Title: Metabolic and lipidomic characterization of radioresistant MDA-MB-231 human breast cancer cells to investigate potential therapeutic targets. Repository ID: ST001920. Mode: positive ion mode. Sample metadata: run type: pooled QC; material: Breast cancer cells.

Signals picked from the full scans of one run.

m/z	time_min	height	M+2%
819.9	1.48	4.0e4	-
800.1	1.48	3.5e4	-
802.2	1.48	5.8e4	-
761.5	1.48	5.6e4	-
804.8	1.48	3.6e4	-
732.5	1.49	5.5e4	-
1009.3	1.49	4.1e4	-
800.8	1.49	6.9e4	-
1010.7	1.49	7.8e4	-
787.0	1.49	1.2e5	-
760.2	1.49	8.2e4	-
801.6	1.50	4.3e4	-
595.1	1.50	3.9e4	-
818.5	1.51	5.4e4	-
610.8	1.51	3.6e4	-
1010.8	1.52	8.4e4	-
818.7	1.52	5.2e4	-
507.6	1.52	5.4e4	-
803.1	1.52	8.9e4	-
1011.2	1.52	1.3e5	-
788.9	1.52	5.6e4	-
594.8	1.53	3.9e4	-
732.5	1.53	5.9e4	-
759.1	1.53	3.5e4	-
1011.5	1.53	1.2e5	-
802.3	1.53	7.6e4	-
804.0	1.53	6.2e4	-
758.4	1.53	4.1e4	-
800.8	1.54	7.2e4	-
1010.5	1.54	4.0e4	-
803.6	1.54	6.3e4	-
784.6	1.54	4.7e4	-
720.4	1.54	3.9e4	-
611.0	1.54	3.6e4	-
786.9	1.54	1.2e5	-
786.2	1.55	6.8e4	-
760.6	1.55	1.1e5	-
1012.2	1.55	8.9e4	-
758.6	1.55	4.6e4	-
818.9	1.55	5.7e4	-
578.6	1.56	3.6e4	-
1010.4	1.56	4.8e4	-
563.1	1.56	4.2e4	-
1012.2	1.57	1.0e5	-
804.2	1.57	4.8e4	-
761.5	1.57	5.6e4	-
818.5	1.57	4.3e4	-
804.4	1.57	3.9e4	-
788.2	1.57	7.5e4	-
507.7	1.57	4.0e4	-
787.6	1.58	1.1e5	-
803.0	1.58	8.5e4	-
1011.0	1.58	9.8e4	-
804.4	1.58	3.8e4	-
789.2	1.59	4.4e4	-
732.9	1.59	4.1e4	-
803.2	1.59	7.5e4	-
819.5	1.59	4.6e4	-
563.1	1.59	5.5e4	-
819.2	1.59	5.4e4	-
801.3	1.59	6.2e4	-
611.0	1.59	4.0e4	-
760.5	1.60	1.1e5	-
802.0	1.60	5.5e4	-
720.2	1.60	3.7e4	-
1012.7	1.60	6.9e4	-
819.0	1.60	6.6e4	-
786.9	1.60	1.2e5	-
800.8	1.61	6.9e4	-
818.7	1.61	4.8e4	-
507.6	1.61	4.6e4	-
787.8	1.62	8.2e4	-
786.1	1.62	5.3e4	-
759.8	1.62	3.5e4	-
802.6	1.62	7.7e4	-
818.7	1.62	4.2e4	-
800.1	1.62	3.8e4	-
804.3	1.62	4.4e4	-
784.9	1.62	3.9e4	-
802.8	1.63	8.7e4	-
788.6	1.63	6.3e4	-
789.2	1.63	3.9e4	-
758.5	1.63	3.8e4	-
787.3	1.64	1.1e5	-
803.9	1.64	6.1e4	-
563.1	1.64	4.3e4	-
732.7	1.64	5.1e4	-
720.5	1.64	3.8e4	-
760.6	1.65	1.0e5	-
819.0	1.65	5.8e4	-
1012.5	1.65	8.7e4	-
610.6	1.65	3.6e4	-
786.7	1.65	1.2e5	-
1010.5	1.65	4.4e4	-
786.0	1.65	4.0e4	-
1011.9	1.66	6.5e4	-
803.0	1.66	9.2e4	-
720.4	1.66	3.7e4	-
1011.3	1.66	1.3e5	-
1009.4	1.66	4.5e4	-
